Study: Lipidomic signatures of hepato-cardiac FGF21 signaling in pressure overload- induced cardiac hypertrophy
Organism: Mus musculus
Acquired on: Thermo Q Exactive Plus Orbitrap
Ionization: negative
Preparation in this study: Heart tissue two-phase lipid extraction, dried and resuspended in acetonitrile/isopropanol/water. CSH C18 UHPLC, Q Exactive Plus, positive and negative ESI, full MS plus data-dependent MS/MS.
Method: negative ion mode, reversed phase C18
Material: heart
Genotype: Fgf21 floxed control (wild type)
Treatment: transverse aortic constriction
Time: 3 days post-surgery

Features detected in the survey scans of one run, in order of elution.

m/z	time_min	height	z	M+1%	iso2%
490.7862	2.97	1.8e5	-	-	-
199.8637	2.97	1.5e5	-	-	-
314.8609	2.97	1.2e5	-	-	-
440.2240	2.97	9.5e4	-	-	-
202.8582	2.97	9.4e4	-	-	-
333.0186	2.97	9.2e4	-	-	-
415.0214	2.97	8.8e4	-	-	-
377.0047	2.97	7.4e4	-	-	-
391.0022	2.97	6.0e4	-	-	-
343.8534	2.98	1.6e5	-	-	-
202.8620	2.98	1.4e5	-	-	-
332.8272	2.98	1.4e5	-	-	-
531.1864	2.98	1.2e5	-	-	-
491.7838	2.98	1.2e5	-	-	-
528.1869	2.98	9.9e4	-	-	-
565.7144	2.98	8.5e4	-	-	-
446.3313	2.98	8.0e4	-	-	-
203.8565	2.98	7.7e4	-	-	-
501.0362	2.98	7.5e4	-	-	-
615.0458	2.98	6.8e4	-	-	-
194.9050	2.98	6.8e4	-	-	-
313.8630	2.98	6.5e4	-	-	-
519.0267	2.98	6.4e4	-	-	-
533.1886	2.98	6.1e4	-	-	-
906.0133	2.98	5.9e4	-	-	-
185.0021	2.98	5.9e4	-	-	-
842.4912	3.00	1.2e5	-	-	-
837.4913	3.00	9.7e4	-	-	-
551.0333	3.00	7.2e4	-	-	-
633.0369	3.00	6.1e4	-	-	-
331.8292	3.00	6.0e4	-	-	-
591.0471	3.00	5.9e4	-	-	-
339.2004	3.01	2.3e5	1	23	-
722.5998	3.01	2.1e5	-	-	-
843.4902	3.01	1.4e5	1	48	46
297.1532	3.01	1.3e5	-	-	-
841.4898	3.01	1.2e5	-	-	-
340.8600	3.01	1.1e5	-	-	-
840.4905	3.01	1.0e5	-	-	-
265.1480	3.01	9.6e4	-	-	-
525.1879	3.01	9.4e4	-	-	-
323.8852	3.01	9.1e4	-	-	-
301.0119	3.01	7.0e4	-	-	-
643.0405	3.01	6.4e4	-	-	-
905.0139	3.01	6.3e4	-	-	-
492.7818	3.01	6.3e4	-	-	-
383.1901	3.01	5.9e4	-	-	-
403.3068	3.02	1.7e5	-	-	-
515.2269	3.02	1.0e5	-	-	-
152.9957	3.02	9.5e4	-	-	-
529.1854	3.02	8.6e4	-	-	-
403.0214	3.02	7.7e4	-	-	-
298.8657	3.02	6.6e4	-	-	-
465.0543	3.02	5.8e4	-	-	-
566.7120	3.02	5.8e4	-	-	-
489.7885	3.03	9.7e4	-	-	-
297.1627	3.03	8.6e4	-	-	-
383.0154	3.03	7.9e4	-	-	-
367.0203	3.03	6.6e4	-	-	-
161.9123	3.04	2.1e5	-	-	-
341.0043	3.04	1.1e5	-	-	-
291.0075	3.04	1.1e5	-	-	-
405.0171	3.04	8.4e4	-	-	-
368.9997	3.04	7.8e4	-	-	-
365.0247	3.04	7.2e4	-	-	-
349.0136	3.04	6.9e4	-	-	-
451.0393	3.04	6.7e4	-	-	-
401.0423	3.04	6.6e4	-	-	-
182.9865	3.04	6.3e4	-	-	-
583.0397	3.04	6.1e4	-	-	-
273.0169	3.05	1.3e5	-	-	-
473.2829	3.05	1.2e5	-	-	-
437.0233	3.05	1.0e5	-	-	-
339.0089	3.05	1.0e5	-	-	-
212.9971	3.05	9.9e4	-	-	-
186.9978	3.05	9.7e4	-	-	-
293.1763	3.05	8.4e4	-	-	-
197.0023	3.05	8.0e4	-	-	-
511.0397	3.05	7.5e4	-	-	-
305.0232	3.05	7.5e4	-	-	-
162.9976	3.05	7.3e4	-	-	-
353.0047	3.05	7.1e4	-	-	-
401.0059	3.05	6.9e4	-	-	-
483.0088	3.05	6.2e4	-	-	-
477.0182	3.05	5.8e4	-	-	-
241.0103	3.06	1.4e5	-	-	-
355.0204	3.06	1.3e5	-	-	-
323.0138	3.06	1.2e5	-	-	-
351.0089	3.06	1.1e5	-	-	-
373.0108	3.06	1.1e5	-	-	-
369.0359	3.06	9.2e4	-	-	-
387.0268	3.06	8.4e4	-	-	-
447.0276	3.06	8.3e4	-	-	-
319.0026	3.06	8.3e4	-	-	-
579.0279	3.06	8.1e4	-	-	-
337.0298	3.06	8.0e4	-	-	-
543.0465	3.06	7.7e4	-	-	-
565.0485	3.06	7.6e4	-	-	-
479.0337	3.06	7.0e4	-	-	-
193.0861	3.06	6.9e4	-	-	-
308.9982	3.06	6.8e4	-	-	-
541.0308	3.06	6.7e4	-	-	-
561.0371	3.06	6.6e4	-	-	-
537.0180	3.06	6.6e4	-	-	-
423.0079	3.06	6.6e4	-	-	-
245.0042	3.06	6.5e4	-	-	-
597.0187	3.06	6.4e4	-	-	-
533.0423	3.06	6.3e4	-	-	-
214.9931	3.07	8.5e4	-	-	-
487.0206	3.07	6.5e4	-	-	-
492.3466	3.19	1.1e5	1	32	-
866.5565	3.29	6.5e4	1	69	-
839.4881	3.33	6.0e4	1	49	-
511.2772	3.38	8.5e4	-	-	-
425.3071	3.47	6.5e4	1	36	-
417.8764	3.53	9.7e4	-	-	-
882.5516	3.54	7.9e4	1	59	-
624.4252	3.58	2.1e5	1	32	-
650.4411	3.60	6.7e4	1	36	-
234.8196	3.71	1.1e5	-	-	-
841.5034	3.82	1.6e5	1	46	-
415.2117	3.82	1.0e5	-	-	-
373.0109	3.83	8.8e4	-	-	-
245.0042	3.83	6.6e4	-	-	-
212.9972	3.83	6.4e4	-	-	-
355.0203	3.84	1.0e5	-	-	-
526.1701	3.84	7.9e4	1	51	-
186.9978	3.84	7.0e4	-	-	-
428.1877	3.84	5.8e4	-	-	-
405.0169	3.85	7.6e4	-	-	-
337.0297	3.85	7.6e4	-	-	-
230.9881	3.85	7.1e4	-	-	-
314.8660	3.85	5.8e4	-	-	-
412.1928	3.86	2.0e5	-	-	-
511.2770	3.86	1.2e5	-	-	-
273.0169	3.86	8.5e4	-	-	-
867.5192	3.89	1.8e5	1	57	19
806.5355	3.91	7.0e4	1	40	-
870.5301	3.94	7.8e4	-	-	-
222.8838	3.99	2.8e5	-	-	-
200.8509	4.04	2.1e5	-	-	-
249.9781	4.04	6.2e4	-	-	-
793.5035	4.16	8.8e4	1	44	-
867.5194	4.19	9.2e4	1	50	-
843.5193	4.20	6.1e4	1	46	-
854.4990	4.22	7.9e4	-	-	-
819.5196	4.23	6.6e4	1	56	-
764.4668	4.25	1.0e5	1	51	-
197.8558	4.29	9.2e4	-	-	-
769.5034	4.30	2.7e5	1	45	11
300.7844	4.30	9.9e4	-	-	-
880.5147	4.31	1.3e5	-	-	-
846.5301	4.32	2.8e5	1	48	14
896.5461	4.33	2.5e5	1	67	17
822.5304	4.34	6.0e4	-	-	-
830.4993	4.44	7.5e4	1	77	-
881.5197	4.51	1.8e5	1	54	16
855.5042	4.52	9.6e4	1	62	-
690.4511	4.53	7.6e4	1	39	-
772.5144	4.56	5.8e4	-	-	-
217.8776	4.57	9.2e4	-	-	-
808.4934	4.58	1.7e5	1	59	-
882.5510	4.61	6.7e4	-	-	-
340.9409	4.62	7.2e4	-	-	-
717.4723	4.63	8.5e4	1	50	-
244.8970	4.63	7.4e4	-	-	-
230.9881	4.63	6.1e4	-	-	-
821.5910	4.64	8.9e4	1	51	-
299.7766	4.64	7.4e4	-	-	-
857.5196	4.67	1.8e5	1	57	-
652.4569	4.69	1.9e5	1	35	-
761.5460	4.69	6.8e4	-	-	-
806.5355	4.70	9.5e4	1	53	-
230.9874	4.73	5.9e4	-	-	-
245.0036	4.75	6.1e4	-	-	-
283.7817	4.76	1.2e5	-	-	-
230.9878	4.77	6.9e4	-	-	-
933.4230	4.79	1.0e5	1	55	-
212.9972	4.79	8.3e4	-	-	-
446.8042	4.79	6.9e4	-	-	-
1071.4911	4.79	6.6e4	1	70	-
324.8947	4.79	6.5e4	-	-	-
190.8583	4.80	8.1e4	-	-	-
413.0258	4.80	5.8e4	-	-	-
938.5930	4.81	1.3e5	1	57	-
456.8330	4.82	7.5e4	-	-	-
762.5088	4.82	7.5e4	-	-	-
227.9065	4.82	6.6e4	-	-	-
860.5457	4.83	9.0e4	-	-	-
844.5143	4.85	2.8e5	1	52	13
349.8171	4.85	9.7e4	-	-	-
243.9528	4.85	9.7e4	-	-	-
243.8991	4.85	8.7e4	-	-	-
743.4879	4.86	1.3e5	1	50	-
898.5619	4.87	1.4e5	-	-	-
894.5668	4.87	8.3e4	1	60	-
399.8868	4.87	6.2e4	-	-	-
358.9271	4.87	5.9e4	-	-	-
834.5304	4.89	2.1e5	1	47	-
409.3116	4.89	1.3e5	1	33	-
277.8748	4.89	1.1e5	-	-	-
348.8193	4.89	6.4e4	-	-	-
230.9880	4.91	7.6e4	-	-	-
245.0041	4.92	6.2e4	-	-	-
287.0125	4.92	5.8e4	-	-	-
874.5619	4.93	9.6e4	1	67	-
287.9038	4.94	2.5e5	-	-	-
971.4603	4.94	1.1e5	1	55	-
212.9972	4.95	7.8e4	-	-	-
249.9781	4.96	6.8e4	-	-	-
183.9161	4.99	6.7e4	-	-	-
722.4986	5.01	8.4e4	-	-	-
795.5192	5.01	8.2e4	1	47	-
230.9879	5.01	6.8e4	-	-	-
856.5507	5.02	1.5e5	1	65	-
276.9235	5.02	5.8e4	-	-	-
219.8322	5.04	1.9e5	-	-	-
229.8611	5.04	1.6e5	-	-	-
249.9781	5.04	7.8e4	-	-	-
769.5032	5.05	2.6e5	1	51	-
256.9552	5.08	6.9e4	-	-	-
804.4984	5.09	1.4e5	1	47	-
331.8293	5.09	5.9e4	-	-	-
772.4935	5.10	7.7e4	1	73	-
821.5349	5.10	6.5e4	-	-	-
245.0040	5.11	6.6e4	-	-	-
716.4669	5.11	6.0e4	1	50	-
491.0340	5.11	5.9e4	-	-	-
749.5457	5.13	9.0e4	-	-	-
212.9970	5.13	7.8e4	-	-	-
230.9880	5.13	6.9e4	-	-	-
216.8454	5.15	1.1e5	-	-	-
860.5457	5.17	2.6e5	1	52	-
810.5092	5.17	2.2e5	1	56	-
245.0040	5.17	8.2e4	-	-	-
212.9972	5.18	9.3e4	-	-	-
183.8550	5.18	9.2e4	-	-	-
210.9160	5.18	6.1e4	-	-	-
643.0406	5.19	6.6e4	-	-	-
288.9039	5.19	6.5e4	-	-	-
177.9020	5.19	6.1e4	-	-	-
997.4757	5.20	1.9e5	1	54	-
858.5667	5.20	9.9e4	1	47	-
334.8242	5.20	7.6e4	-	-	-
217.0087	5.20	5.8e4	-	-	-
301.9558	5.22	1.6e5	-	-	-
359.8460	5.23	1.3e5	-	-	-
786.5093	5.23	9.5e4	-	-	-
243.9134	5.23	8.5e4	-	-	-
322.7981	5.23	7.8e4	-	-	-
336.9933	5.23	6.3e4	-	-	-
962.5230	5.24	9.7e4	-	-	-
996.4765	5.24	9.7e4	-	-	-
788.5240	5.24	7.9e4	-	-	-
748.5140	5.25	1.4e5	-	-	-
806.4984	5.26	2.2e5	-	-	-
908.5826	5.26	1.7e5	1	56	22
358.8482	5.26	8.7e4	-	-	-
816.5196	5.26	6.6e4	-	-	-
731.4878	5.26	6.4e4	-	-	-
621.0377	5.27	5.8e4	-	-	-
749.5178	5.28	5.9e4	-	-	-
332.8272	5.29	1.7e5	-	-	-
807.5023	5.29	1.2e5	1	33	-
212.9970	5.31	8.9e4	-	-	-
245.0040	5.31	8.4e4	-	-	-
633.0372	5.31	8.0e4	-	-	-
164.9956	5.31	6.9e4	-	-	-
392.8385	5.31	6.2e4	-	-	-
314.8608	5.32	1.0e5	-	-	-
234.9996	5.32	9.4e4	-	-	-
487.0204	5.32	9.1e4	-	-	-
301.0117	5.32	8.2e4	-	-	-
298.8657	5.32	5.8e4	-	-	-
187.9771	5.34	1.3e5	-	-	-
737.4966	5.34	1.0e5	-	-	-
423.0081	5.34	9.0e4	-	-	-
549.0180	5.34	6.7e4	-	-	-
340.8599	5.35	1.9e5	-	-	-
305.0231	5.35	8.9e4	-	-	-
533.0423	5.35	8.9e4	-	-	-
531.0266	5.35	8.5e4	-	-	-
389.0059	5.35	8.2e4	-	-	-
597.0186	5.35	7.3e4	-	-	-
575.0527	5.35	7.1e4	-	-	-
483.0455	5.35	6.9e4	-	-	-
661.0316	5.35	6.5e4	-	-	-
431.0328	5.35	6.4e4	-	-	-
445.0317	5.35	6.2e4	-	-	-
503.0155	5.35	6.1e4	-	-	-
525.0189	5.35	5.8e4	-	-	-
942.5485	5.36	2.0e5	-	-	-
351.0090	5.36	1.3e5	-	-	-
197.0022	5.36	1.1e5	-	-	-
559.0408	5.36	7.3e4	-	-	-
433.0484	5.36	7.3e4	-	-	-
281.0055	5.36	6.8e4	-	-	-
358.9956	5.36	6.7e4	-	-	-
627.0457	5.36	6.1e4	-	-	-
523.0401	5.36	6.0e4	-	-	-
200.9971	5.37	1.5e5	-	-	-
814.5192	5.37	1.2e5	-	-	-
445.0119	5.37	8.2e4	-	-	-
545.0254	5.37	7.8e4	-	-	-
565.0488	5.37	7.8e4	-	-	-
541.0309	5.37	7.2e4	-	-	-
161.8928	5.37	7.0e4	-	-	-
1004.5187	5.37	6.8e4	-	-	-
363.0093	5.37	6.8e4	-	-	-
553.0505	5.37	6.7e4	-	-	-
236.9952	5.37	6.6e4	-	-	-
477.0179	5.37	6.6e4	-	-	-
599.0346	5.37	6.4e4	-	-	-
591.0279	5.37	6.4e4	-	-	-
295.0210	5.37	6.1e4	-	-	-
892.5545	5.37	6.0e4	-	-	-
547.0582	5.37	5.9e4	-	-	-
864.5323	5.38	2.5e5	1	50	-
736.4936	5.38	2.3e5	-	-	-
762.5096	5.38	1.3e5	1	74	-
815.5275	5.38	1.1e5	-	-	-
551.0333	5.38	9.5e4	-	-	-
543.0466	5.38	8.9e4	-	-	-
365.0248	5.38	8.9e4	-	-	-
202.9387	5.38	8.2e4	-	-	-
879.5750	5.38	7.9e4	-	-	-
493.0127	5.38	7.7e4	-	-	-
375.0091	5.38	7.4e4	-	-	-
615.0458	5.38	7.3e4	-	-	-
655.0407	5.38	7.1e4	-	-	-
575.0341	5.38	6.9e4	-	-	-
473.0049	5.38	6.6e4	-	-	-
399.0099	5.38	6.5e4	-	-	-
417.0173	5.39	7.6e4	-	-	-
332.9984	5.39	7.5e4	-	-	-
164.8942	5.39	7.3e4	-	-	-
232.9839	5.39	6.9e4	-	-	-
350.9891	5.39	6.7e4	-	-	-
467.0142	5.39	6.4e4	-	-	-
180.9723	5.39	6.0e4	-	-	-
162.8921	5.41	1.5e5	-	-	-
928.5116	5.41	1.1e5	1	57	-
943.5519	5.41	1.1e5	1	40	-
202.9928	5.41	1.1e5	-	-	-
842.5348	5.41	9.5e4	-	-	-
221.0036	5.41	7.7e4	-	-	-
527.0150	5.41	7.3e4	-	-	-
230.9879	5.41	7.1e4	-	-	-
231.0048	5.41	7.0e4	-	-	-
513.0360	5.41	6.4e4	-	-	-
435.0274	5.41	6.3e4	-	-	-
579.0644	5.41	6.1e4	-	-	-
617.0252	5.41	5.9e4	-	-	-
173.9250	5.42	2.2e5	-	-	-
832.5143	5.42	1.7e5	-	-	-
828.5188	5.42	1.6e5	1	58	-
250.9947	5.42	1.5e5	-	-	-
891.5508	5.42	1.1e5	-	-	-
348.9933	5.42	7.8e4	-	-	-
260.9990	5.42	7.6e4	-	-	-
219.0044	5.42	7.5e4	-	-	-
227.9726	5.42	7.3e4	-	-	-
491.0338	5.42	6.7e4	-	-	-
286.9962	5.42	6.5e4	-	-	-
315.0278	5.42	5.8e4	-	-	-
273.0169	5.43	1.4e5	-	-	-
212.9971	5.43	1.2e5	-	-	-
308.9980	5.43	1.1e5	-	-	-
469.0295	5.43	9.7e4	-	-	-
247.0197	5.43	6.9e4	-	-	-
269.0055	5.43	6.7e4	-	-	-
908.4227	5.43	6.5e4	-	-	-
571.0407	5.43	6.3e4	-	-	-
296.9972	5.43	6.2e4	-	-	-
909.4218	5.44	1.7e5	-	-	-
194.9877	5.44	1.1e5	-	-	-
293.1762	5.44	1.1e5	-	-	-
852.5764	5.44	8.5e4	1	71	-
816.5469	5.44	8.4e4	-	-	-
201.9399	5.44	8.3e4	-	-	-
866.5313	5.44	8.3e4	-	-	-
395.0153	5.44	8.2e4	-	-	-
415.0018	5.44	8.0e4	-	-	-
525.0556	5.44	6.9e4	-	-	-
180.9906	5.44	6.6e4	-	-	-
607.0226	5.44	6.4e4	-	-	-
509.0429	5.44	5.9e4	-	-	-
259.0009	5.45	1.6e5	-	-	-
307.0023	5.45	7.5e4	-	-	-
483.0087	5.45	7.4e4	-	-	-
621.0381	5.45	7.1e4	-	-	-
533.0058	5.45	6.6e4	-	-	-
653.0444	5.45	6.5e4	-	-	-
349.0134	5.45	6.4e4	-	-	-
623.0343	5.45	6.3e4	-	-	-
860.4189	5.45	6.3e4	-	-	-
403.0026	5.45	6.0e4	-	-	-
581.0437	5.45	5.9e4	-	-	-
519.0267	5.46	8.7e4	-	-	-
353.0047	5.46	8.3e4	-	-	-
